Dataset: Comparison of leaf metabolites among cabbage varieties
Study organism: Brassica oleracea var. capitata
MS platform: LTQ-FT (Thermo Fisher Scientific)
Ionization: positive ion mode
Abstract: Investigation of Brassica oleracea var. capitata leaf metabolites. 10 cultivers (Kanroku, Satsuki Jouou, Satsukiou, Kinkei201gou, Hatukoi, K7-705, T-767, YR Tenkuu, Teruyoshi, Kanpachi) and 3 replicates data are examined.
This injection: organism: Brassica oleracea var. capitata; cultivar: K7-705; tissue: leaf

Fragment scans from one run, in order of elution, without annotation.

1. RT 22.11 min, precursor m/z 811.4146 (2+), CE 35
mz,intensity
736.701,100
680.175,54
737.463,31
788.210,22
1165.552,20
680.993,16
1164.466,13
722.698,12
666.098,11
1066.512,8
793.820,7
789.083,7
1065.476,7
727.882,7
1166.630,7
1222.634,6
723.639,6
793.136,4
801.794,4
666.995,4

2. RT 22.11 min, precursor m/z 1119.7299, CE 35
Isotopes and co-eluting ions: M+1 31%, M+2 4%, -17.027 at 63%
mz,intensity
986.983,100
1008.484,86
1101.784,84
972.327,78
1078.016,78
1064.857,65
647.690,59
1059.746,54
448.892,50
896.433,48
745.237,35
917.163,28
1012.463,8

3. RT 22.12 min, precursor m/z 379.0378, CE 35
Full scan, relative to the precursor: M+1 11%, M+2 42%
mz,intensity
310.969,100
309.972,31

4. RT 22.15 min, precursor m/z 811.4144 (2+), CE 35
mz,intensity
736.890,100
680.143,74
736.259,57
737.533,27
681.044,21
1165.585,18
788.583,18
1164.581,17
722.755,17
666.461,13
787.916,12
1222.600,11
1221.693,11
665.806,9
1066.602,8
727.937,8
793.992,7
1065.557,7
793.192,6
723.567,6
1166.692,5
801.768,5

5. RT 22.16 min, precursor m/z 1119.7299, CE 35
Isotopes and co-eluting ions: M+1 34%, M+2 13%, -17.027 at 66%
mz,intensity
1087.390,100
936.531,54
649.380,47
957.111,45
804.548,39
1092.376,38
768.038,37
558.402,35
1100.978,34
777.956,26
1030.651,19
920.863,19
490.189,19
1055.370,19
806.878,19
781.249,17
728.311,16
788.336,6
1075.583,6

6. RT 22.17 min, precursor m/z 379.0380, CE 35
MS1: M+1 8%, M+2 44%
mz,intensity
310.954,100
310.036,39

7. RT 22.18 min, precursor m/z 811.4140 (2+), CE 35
mz,intensity
737.007,100
680.185,48
736.288,25
788.495,23
1165.523,13
666.195,12
680.944,12
1164.505,10
722.752,10
1222.662,7
793.631,7
728.349,6
1066.495,6
1166.541,6
738.010,5
1065.449,4

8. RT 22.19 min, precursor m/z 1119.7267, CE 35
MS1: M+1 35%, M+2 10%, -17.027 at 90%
mz,intensity
641.982,100
673.146,71
717.330,65
1085.125,56
1054.573,52
367.362,49
746.212,49
1100.880,45
1089.689,29
1007.496,29
535.621,28
1055.630,25
957.214,24
995.803,22
858.541,20

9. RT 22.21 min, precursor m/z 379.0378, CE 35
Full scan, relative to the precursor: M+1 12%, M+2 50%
mz,intensity
310.989,100
310.043,35

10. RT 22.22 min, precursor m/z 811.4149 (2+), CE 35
mz,intensity
736.729,100
680.216,36
737.479,24
681.056,19
1165.566,18
788.422,14
722.750,12
1164.513,10
666.155,9
793.737,9
1222.582,7
789.065,6
1166.588,6
1066.494,5
723.515,5
728.476,5
1221.727,4
1065.507,4

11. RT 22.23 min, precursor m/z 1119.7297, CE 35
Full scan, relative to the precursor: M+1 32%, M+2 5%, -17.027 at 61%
mz,intensity
917.618,100
768.735,50
1078.462,45
448.496,44
957.349,36
1055.346,31
1022.934,26
597.323,22
675.314,16
732.487,15
535.095,14
918.269,12
739.512,12
899.543,8
893.416,5

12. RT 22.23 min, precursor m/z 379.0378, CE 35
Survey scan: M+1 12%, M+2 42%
mz,intensity
310.944,100
310.011,32

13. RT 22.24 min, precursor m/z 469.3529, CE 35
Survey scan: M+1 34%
mz,intensity
323.167,100
452.176,22
340.135,20
451.322,11
395.077,9
341.057,9
394.185,7
419.650,6
339.379,6
412.921,5
460.176,4
309.804,4
434.175,4

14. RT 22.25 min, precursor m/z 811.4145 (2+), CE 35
mz,intensity
736.702,100
680.526,45
737.491,29
788.240,18
679.881,17
1165.555,16
1164.648,15
723.102,13
666.169,11
1222.567,10
793.653,8
1066.457,7
788.962,7
666.852,6
1166.631,5
1065.547,4
727.795,4
1221.584,4

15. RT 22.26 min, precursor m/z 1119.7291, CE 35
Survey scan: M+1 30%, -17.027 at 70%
mz,intensity
909.558,100
972.095,58
1099.345,46
646.386,46
1055.235,44
1091.776,33
1101.100,31
1075.081,30
921.478,30
609.136,26
753.448,26
760.068,25
839.152,25
853.563,22
943.025,20
763.318,18
800.116,13
790.398,12
666.370,10
1069.051,6

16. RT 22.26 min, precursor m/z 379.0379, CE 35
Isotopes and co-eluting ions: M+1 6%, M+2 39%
mz,intensity
310.963,100
309.961,32

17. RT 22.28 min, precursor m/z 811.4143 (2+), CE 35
mz,intensity
736.629,100
680.466,35
679.794,21
737.474,20
788.086,17
1164.482,16
1165.569,12
722.687,12
666.464,9
793.532,7
1065.417,7
1221.619,6
665.854,5
1066.468,5
788.948,5
994.390,5
1222.604,4
802.040,4

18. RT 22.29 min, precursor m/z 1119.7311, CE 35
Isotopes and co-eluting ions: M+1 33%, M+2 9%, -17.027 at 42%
mz,intensity
1055.377,100
1087.339,66
1004.998,35
607.515,28
548.401,27
949.983,22
1008.709,19
691.434,16
957.142,16
903.131,13
990.031,13
762.383,13
793.453,11
672.691,9
740.726,9
1101.833,8
1075.506,8

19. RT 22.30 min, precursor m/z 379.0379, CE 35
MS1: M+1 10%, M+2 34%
mz,intensity
310.992,100
309.999,31

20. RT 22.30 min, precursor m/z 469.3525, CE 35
mz,intensity
323.089,100
452.164,24
395.096,13
341.135,10
340.194,9
451.143,6
377.119,6

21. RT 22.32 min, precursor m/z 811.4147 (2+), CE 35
mz,intensity
737.040,100
680.185,69
736.298,45
788.534,20
1165.582,18
1164.583,16
666.157,16
722.789,15
681.064,12
1066.483,9
1065.448,9
793.245,8
801.802,8
787.833,7
1222.637,6
1166.571,6
1221.646,6
728.099,6
737.989,5
994.515,4
793.851,4
667.037,4

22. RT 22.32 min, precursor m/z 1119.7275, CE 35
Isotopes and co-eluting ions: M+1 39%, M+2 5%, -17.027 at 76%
mz,intensity
1026.312,100
777.017,41
962.696,38
817.365,19
1035.077,19
745.223,17
762.365,15
783.847,12
490.503,9
343.209,8
628.205,7
995.154,7
471.393,7
1055.278,4

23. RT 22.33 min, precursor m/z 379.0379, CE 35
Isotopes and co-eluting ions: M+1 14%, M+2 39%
mz,intensity
310.990,100
310.013,32

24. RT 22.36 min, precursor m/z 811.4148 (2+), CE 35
mz,intensity
736.678,100
680.179,50
737.483,27
788.186,16
1165.500,15
666.235,14
722.854,13
1164.574,13
680.975,11
793.871,7
1066.432,7
727.708,6
1222.579,5
801.846,5
789.042,5
1221.686,5
1166.499,5
1065.485,5
793.183,4

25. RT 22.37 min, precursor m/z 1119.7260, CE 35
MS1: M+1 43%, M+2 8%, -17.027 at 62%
mz,intensity
1087.176,100
1095.026,80
1055.386,53
776.581,30
866.516,30
990.529,29
817.142,25
764.253,19
757.050,18
869.380,16
693.385,16
655.466,16
1041.210,10
1101.559,9
908.387,7

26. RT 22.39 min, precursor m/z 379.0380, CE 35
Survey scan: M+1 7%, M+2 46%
mz,intensity
311.037,100
310.161,39

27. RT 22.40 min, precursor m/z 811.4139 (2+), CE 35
mz,intensity
736.720,100
680.230,52
737.508,28
1165.526,22
788.464,21
681.112,13
666.217,12
722.706,11
1164.496,10
793.931,9
1066.418,9
1222.617,7
727.898,7
1166.497,6
1221.602,5
723.411,5
801.869,4
1223.635,4

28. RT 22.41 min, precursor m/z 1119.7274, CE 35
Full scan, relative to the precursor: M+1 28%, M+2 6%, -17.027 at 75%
mz,intensity
781.493,100
1083.298,41
779.075,31
957.080,30
678.929,20
1075.837,20
1039.526,19
1087.526,15
988.392,12
613.122,11
795.437,10
1021.707,10
893.063,8
777.249,7

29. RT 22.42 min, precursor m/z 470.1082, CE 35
mz,intensity
323.083,100
452.086,17
395.179,12
341.082,11
377.133,4

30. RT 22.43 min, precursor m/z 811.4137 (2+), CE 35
mz,intensity
736.730,100
680.559,42
679.832,21
737.532,19
1165.555,13
666.132,13
788.616,13
1164.523,12
722.717,12
787.906,8
1222.596,6
1066.501,6
793.189,6
1065.412,6
794.048,6
801.808,5
667.025,4
1166.584,4

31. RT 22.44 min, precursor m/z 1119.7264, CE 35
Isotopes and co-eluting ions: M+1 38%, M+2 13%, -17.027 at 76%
mz,intensity
1011.785,100
1092.524,80
837.592,64
682.226,56
662.297,46
704.065,34
1055.291,33
910.487,27
1086.753,21
968.624,21
647.226,20
711.338,17
1082.897,12
1006.312,9
1091.485,8

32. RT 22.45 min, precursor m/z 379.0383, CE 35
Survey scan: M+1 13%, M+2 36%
mz,intensity
310.972,100
310.051,36

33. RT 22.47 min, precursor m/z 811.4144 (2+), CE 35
mz,intensity
736.604,100
680.520,31
679.782,23
737.448,20
1164.596,15
666.113,14
788.192,14
722.595,13
1165.555,10
1221.593,7
793.210,7
801.924,6
1065.475,6
1222.548,6
793.959,6
788.895,5
727.666,4
1066.495,4

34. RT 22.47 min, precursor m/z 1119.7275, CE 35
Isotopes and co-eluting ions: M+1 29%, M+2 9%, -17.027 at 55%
mz,intensity
774.449,100
1055.174,95
743.482,84
976.036,83
962.728,69
607.171,57
1091.710,48
1101.684,48
1104.955,46
1092.491,36
806.214,35
957.288,32
719.095,30
1021.372,26
1039.093,25
422.288,21
895.403,10

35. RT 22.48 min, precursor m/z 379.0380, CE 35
mz,intensity
311.014,100
310.133,38

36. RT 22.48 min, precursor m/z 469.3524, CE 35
mz,intensity
323.121,100
340.101,16
452.195,13
451.383,12
395.215,11
437.359,6
394.198,5

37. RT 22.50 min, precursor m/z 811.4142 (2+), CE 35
mz,intensity
736.685,100
680.152,48
737.456,23
1165.546,15
666.175,14
788.419,14
722.814,14
680.956,14
1164.495,13
1222.562,7
793.972,6
793.253,6
1065.601,6
1066.517,6
1166.546,5
787.793,5
801.947,5
1221.486,5
994.446,4

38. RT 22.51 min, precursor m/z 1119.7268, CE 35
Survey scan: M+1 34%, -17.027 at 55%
mz,intensity
802.013,100
1055.228,99
1068.121,75
784.669,71
895.692,67
967.001,45
956.320,45
1057.348,42
1091.826,40
872.355,37
988.141,36
544.368,35
448.062,32
818.558,30
1100.981,29
737.349,25
890.056,25
893.248,16
782.485,13

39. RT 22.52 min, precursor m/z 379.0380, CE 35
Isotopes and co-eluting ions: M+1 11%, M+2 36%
mz,intensity
310.970,100
309.985,33

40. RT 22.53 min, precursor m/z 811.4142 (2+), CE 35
mz,intensity
736.698,100
680.177,55
737.435,23
788.255,18
1165.508,17
680.964,15
666.112,11
1164.582,11
722.715,10
1222.570,8
1065.603,7
793.786,7
788.948,7
1166.475,6
793.134,6
727.815,6
1066.579,6
801.733,5
666.872,5
1221.508,4
